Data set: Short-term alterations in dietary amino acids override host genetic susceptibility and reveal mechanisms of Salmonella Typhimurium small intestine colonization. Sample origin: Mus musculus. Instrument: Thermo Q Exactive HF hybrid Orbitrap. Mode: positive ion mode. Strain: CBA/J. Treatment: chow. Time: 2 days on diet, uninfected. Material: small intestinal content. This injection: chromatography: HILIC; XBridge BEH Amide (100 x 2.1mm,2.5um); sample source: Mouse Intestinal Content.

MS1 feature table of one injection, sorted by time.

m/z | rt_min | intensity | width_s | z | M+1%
228.1707 | 5.40 | 1.5e6 | 5 | 1 | 12
269.0743 | 5.40 | 1.1e6 | 4 | 1 | 9
134.0448 | 5.40 | 4.9e5 | 4 | - | -
599.3162 | 5.40 | 8.1e5 | 2 | 1 | 29
310.1735 | 5.41 | 8.1e5 | 3 | 1 | 16
234.0873 | 5.41 | 7.9e5 | 3 | 1 | 14
84.9117 | 5.41 | 5.6e5 | 5 | - | -
285.0483 | 5.41 | 1.3e6 | 2 | 1 | 9
226.0113 | 5.41 | 8.3e5 | 2 | - | -
301.0796 | 5.42 | 7.3e5 | 2 | 1 | 11
420.1265 | 5.42 | 5.3e5 | 2 | 1 | 16
615.2903 | 5.42 | 2.7e6 | 2 | 1 | 28
241.0949 | 5.42 | 5.4e5 | 1 | - | -
338.1475 | 5.42 | 4.7e5 | 1 | - | -
254.1611 | 5.42 | 1.7e6 | 6 | 1 | 13
199.1190 | 5.42 | 9.5e5 | 4 | 1 | 10
74.0964 | 5.44 | 3.0e6 | 1 | - | -
74.0964 | 5.45 | 3.0e6 | 1 | - | -
122.9245 | 5.45 | 1.5e6 | 1 | - | -
174.1351 | 5.45 | 8.0e5 | 5 | 1 | 7
359.2287 | 5.47 | 6.0e5 | 6 | 1 | 19
311.1600 | 5.48 | 1.3e6 | 6 | 1 | 16
307.1651 | 5.49 | 1.5e6 | 5 | 1 | 16
620.3400 | 5.49 | 5.4e5 | 5 | - | -
242.1611 | 5.49 | 5.5e5 | 5 | - | -
281.1495 | 5.50 | 1.3e6 | 5 | 1 | 16
206.8859 | 5.50 | 1.9e6 | 2 | 1 | 2
124.9226 | 5.51 | 9.8e5 | 3 | - | -
458.7697 | 5.51 | 8.5e5 | 6 | 1 | 7
118.0861 | 5.51 | 2.3e6 | 1 | - | -
290.8471 | 5.52 | 3.2e6 | 5 | 1 | 3
206.8859 | 5.52 | 2.0e6 | 2 | 1 | 2
542.7313 | 5.52 | 7.5e5 | 6 | 1 | 7
374.8084 | 5.52 | 4.7e5 | 5 | - | -
943.5255 | 5.53 | 6.3e5 | 6 | 1 | 56
668.4338 | 5.54 | 1.1e6 | 6 | 1 | 35
133.0318 | 5.54 | 5.0e5 | 1 | - | -
679.3294 | 5.54 | 4.3e5 | 5 | 1 | 34
150.0584 | 5.55 | 3.4e6 | 1 | - | -
182.0579 | 5.55 | 7.1e5 | 4 | 1 | 10
197.1398 | 5.55 | 7.5e5 | 5 | 1 | 11
74.0964 | 5.56 | 2.6e6 | 1 | - | -
215.0928 | 5.56 | 7.5e5 | 4 | 1 | 11
513.2993 | 5.58 | 7.4e5 | 7 | 1 | 33
133.0318 | 5.58 | 3.3e6 | 2 | - | -
225.9701 | 5.58 | 1.2e6 | 3 | 1 | 6
203.1391 | 5.59 | 1.9e6 | 3 | 1 | 11
760.2677 | 5.59 | 7.2e5 | 3 | 1 | 39
295.0092 | 5.59 | 5.1e5 | 4 | 1 | 12
219.0976 | 5.60 | 1.5e6 | 5 | 1 | 9
104.0529 | 5.60 | 8.9e5 | 5 | - | -
433.2655 | 5.60 | 8.7e5 | 4 | 1 | 26
151.0617 | 5.60 | 8.1e5 | 5 | - | -
182.0925 | 5.60 | 7.4e5 | 5 | - | -
152.0542 | 5.60 | 6.8e5 | 4 | 1 | 5
684.3559 | 5.61 | 3.5e6 | 7 | 1 | 35
144.1020 | 5.61 | 3.1e6 | 2 | - | -
201.0870 | 5.61 | 1.1e6 | 5 | 1 | 10
106.0499 | 5.61 | 8.4e5 | 4 | - | -
162.1125 | 5.62 | 1.1e6 | 2 | - | -
324.1318 | 5.63 | 7.9e5 | 2 | 1 | 14
722.3118 | 5.64 | 2.8e6 | 5 | 1 | 31
312.1318 | 5.64 | 8.9e5 | 2 | 1 | 12
241.0794 | 5.64 | 7.5e5 | 3 | - | -
658.2958 | 5.64 | 6.9e5 | 3 | 1 | 33
271.1053 | 5.64 | 5.3e5 | 2 | 1 | 13
298.1162 | 5.64 | 4.4e5 | 2 | - | -
338.1474 | 5.64 | 4.3e5 | 3 | 1 | 15
162.1125 | 5.65 | 1.7e6 | 3 | - | -
231.1452 | 5.65 | 4.6e5 | 3 | - | -
706.3378 | 5.65 | 8.2e5 | 4 | 1 | 50
74.0964 | 5.66 | 3.1e6 | 10 | - | -
233.1496 | 5.66 | 1.7e6 | 6 | 1 | 12
267.1338 | 5.66 | 5.9e5 | 4 | - | -
106.0863 | 5.66 | 4.9e5 | 5 | - | -
370.1737 | 5.66 | 4.3e5 | 3 | 1 | 16
273.1192 | 5.67 | 8.5e5 | 4 | 1 | 11
204.1231 | 5.67 | 3.0e6 | 4 | 1 | 10
262.1186 | 5.67 | 5.2e5 | 4 | - | -
212.1030 | 5.67 | 4.8e5 | 4 | 1 | 13
332.2178 | 5.68 | 8.7e5 | 4 | 1 | 21
304.1865 | 5.70 | 1.4e6 | 4 | - | -
283.1400 | 5.70 | 9.2e5 | 6 | - | -
409.2443 | 5.70 | 6.7e5 | 4 | 1 | 23
260.1604 | 5.70 | 5.1e5 | 8 | - | -
929.5448 | 5.70 | 4.7e5 | 7 | 1 | 56
223.1077 | 5.70 | 1.3e6 | 4 | - | -
291.1631 | 5.70 | 1.2e6 | 5 | - | -
102.0914 | 5.70 | 6.5e5 | 4 | - | -
264.1342 | 5.71 | 2.8e6 | 4 | 1 | 16
184.0638 | 5.71 | 8.4e5 | 3 | - | -
345.2131 | 5.71 | 5.3e5 | 4 | - | -
286.1396 | 5.71 | 3.1e6 | 4 | - | -
162.0761 | 5.71 | 1.6e6 | 7 | 1 | 6
346.1971 | 5.71 | 8.8e5 | 7 | 1 | 17
535.0893 | 5.71 | 5.9e5 | 4 | 1 | 19
668.4337 | 5.72 | 1.9e6 | 7 | 1 | 41
285.1556 | 5.72 | 1.8e6 | 4 | - | -
558.1862 | 5.72 | 1.1e6 | 3 | 1 | 30
360.2126 | 5.72 | 9.0e5 | 5 | 1 | 18
286.1760 | 5.72 | 8.8e5 | 11 | - | -
281.1495 | 5.72 | 6.2e5 | 5 | - | -
378.1330 | 5.72 | 6.1e5 | 4 | 1 | 15
168.0656 | 5.72 | 1.4e6 | 4 | 1 | 9
297.1443 | 5.72 | 1.2e6 | 5 | 1 | 14
533.3253 | 5.72 | 9.1e5 | 7 | - | -
514.1601 | 5.72 | 8.0e5 | 4 | 1 | 25
401.1852 | 5.72 | 6.0e5 | 4 | 1 | 23
291.6650 | 5.72 | 4.8e5 | 4 | - | -
505.1926 | 5.72 | 4.4e5 | 4 | 1 | 32
170.1628 | 5.73 | 2.9e6 | 1 | - | -
344.1450 | 5.73 | 1.2e6 | 4 | 1 | 17
337.1713 | 5.73 | 6.3e5 | 3 | - | -
247.1110 | 5.73 | 6.0e5 | 8 | - | -
274.1759 | 5.73 | 5.9e5 | 8 | - | -
288.1552 | 5.73 | 5.2e5 | 4 | - | -
358.1969 | 5.73 | 4.6e5 | 4 | - | -
544.3114 | 5.73 | 2.8e6 | 5 | 1 | 35
104.0706 | 5.73 | 2.1e6 | 2 | - | -
208.0638 | 5.73 | 1.9e6 | 4 | 1 | 10
401.2392 | 5.73 | 8.5e5 | 5 | - | -
400.1817 | 5.73 | 5.6e5 | 4 | - | -
155.0927 | 5.73 | 5.2e5 | 6 | - | -
258.1084 | 5.74 | 1.0e6 | 4 | 1 | 18
249.1080 | 5.74 | 7.2e5 | 4 | - | -
130.0499 | 5.74 | 5.5e5 | 6 | - | -
86.0604 | 5.74 | 5.3e5 | 4 | - | -
378.1692 | 5.74 | 5.3e5 | 5 | - | -
348.1399 | 5.74 | 4.8e5 | 4 | - | -
144.0656 | 5.74 | 4.8e5 | 4 | - | -
221.0955 | 5.74 | 4.6e5 | 3 | - | -
362.1554 | 5.74 | 4.5e5 | 3 | - | -
233.0768 | 5.74 | 4.3e5 | 4 | - | -
259.0924 | 5.74 | 3.5e6 | 4 | 1 | 11
261.1444 | 5.74 | 3.2e6 | 4 | 1 | 13
268.0927 | 5.74 | 1.9e6 | 4 | 1 | 18
227.1026 | 5.74 | 1.4e6 | 6 | - | -
243.1339 | 5.74 | 1.4e6 | 4 | 1 | 16
231.0975 | 5.74 | 1.3e6 | 4 | 1 | 13
171.7375 | 5.74 | 9.1e5 | 4 | - | -
170.6031 | 5.74 | 9.1e5 | 4 | - | -
148.0968 | 5.74 | 7.2e5 | 5 | - | -
498.2881 | 5.74 | 7.2e5 | 6 | 1 | 34
330.1294 | 5.74 | 6.7e5 | 4 | - | -
316.1866 | 5.74 | 5.9e5 | 8 | - | -
329.1454 | 5.74 | 5.4e5 | 4 | - | -
160.0968 | 5.74 | 5.2e5 | 6 | - | -
315.0676 | 5.74 | 5.1e5 | 4 | - | -
87.0444 | 5.74 | 4.4e5 | 4 | - | -
170.6007 | 5.74 | 4.2e5 | 4 | - | -
224.0778 | 5.75 | 2.2e6 | 4 | 1 | 12
176.1281 | 5.75 | 1.4e6 | 4 | - | -
190.1074 | 5.75 | 1.3e6 | 6 | 1 | 15
276.1189 | 5.75 | 1.1e6 | 4 | 1 | 15
401.1665 | 5.75 | 7.0e5 | 4 | - | -
213.0869 | 5.75 | 6.7e5 | 5 | - | -
244.0928 | 5.75 | 6.6e5 | 4 | - | -
111.1477 | 5.75 | 6.0e5 | 4 | - | -
179.0735 | 5.75 | 5.6e5 | 4 | - | -
310.1607 | 5.75 | 4.9e5 | 3 | - | -
440.1119 | 5.75 | 4.8e5 | 4 | - | -
272.1603 | 5.75 | 4.4e5 | 4 | - | -
630.3083 | 5.75 | 4.3e5 | 3 | - | -
356.1548 | 5.75 | 1.8e6 | 4 | 1 | 18
384.1146 | 5.75 | 9.5e5 | 5 | - | -
205.0820 | 5.75 | 7.6e5 | 4 | - | -
284.1240 | 5.75 | 7.3e5 | 5 | - | -
74.0964 | 5.76 | 3.1e6 | 3 | - | -
615.2887 | 5.76 | 9.4e5 | 6 | - | -
264.1077 | 5.76 | 1.3e6 | 5 | - | -
337.1062 | 5.76 | 1.0e6 | 4 | - | -
474.1730 | 5.76 | 6.4e5 | 4 | 1 | 20
277.1030 | 5.77 | 4.4e5 | 5 | - | -
267.1338 | 5.77 | 1.3e6 | 5 | 1 | 18
245.1496 | 5.77 | 1.0e6 | 4 | - | -
355.1609 | 5.77 | 7.9e5 | 4 | 1 | 15
201.1234 | 5.77 | 4.2e5 | 3 | - | -
171.1741 | 5.78 | 1.4e6 | 5 | - | -
618.7985 | 5.78 | 6.3e5 | 3 | 2 | 59
519.1155 | 5.78 | 5.7e5 | 6 | - | -
202.5968 | 5.78 | 4.3e5 | 5 | - | -
303.0709 | 5.79 | 1.6e6 | 4 | - | -
404.1861 | 5.79 | 2.1e6 | 5 | - | -
143.0816 | 5.79 | 1.1e6 | 5 | - | -
276.1580 | 5.80 | 2.0e6 | 5 | 2 | 32
162.0761 | 5.80 | 1.8e6 | 4 | - | -
138.0550 | 5.80 | 9.7e5 | 11 | 1 | 9
325.0528 | 5.80 | 5.8e5 | 4 | 1 | 17
279.1339 | 5.80 | 1.6e6 | 17 | 1 | 15
745.4273 | 5.80 | 7.7e5 | 9 | 1 | 36
342.1295 | 5.80 | 5.7e5 | 6 | 1 | 17
153.1584 | 5.80 | 3.7e6 | 2 | - | -
271.1222 | 5.80 | 9.6e5 | 4 | - | -
433.2655 | 5.80 | 6.3e5 | 6 | - | -
245.0768 | 5.80 | 5.1e5 | 6 | 1 | 16
226.1550 | 5.81 | 7.5e5 | 5 | 1 | 13
209.1033 | 5.81 | 2.4e6 | 1 | - | -
162.1125 | 5.82 | 1.1e6 | 2 | - | -
239.1502 | 5.82 | 5.1e5 | 5 | - | -
122.0712 | 5.83 | 1.0e6 | 6 | 1 | 7
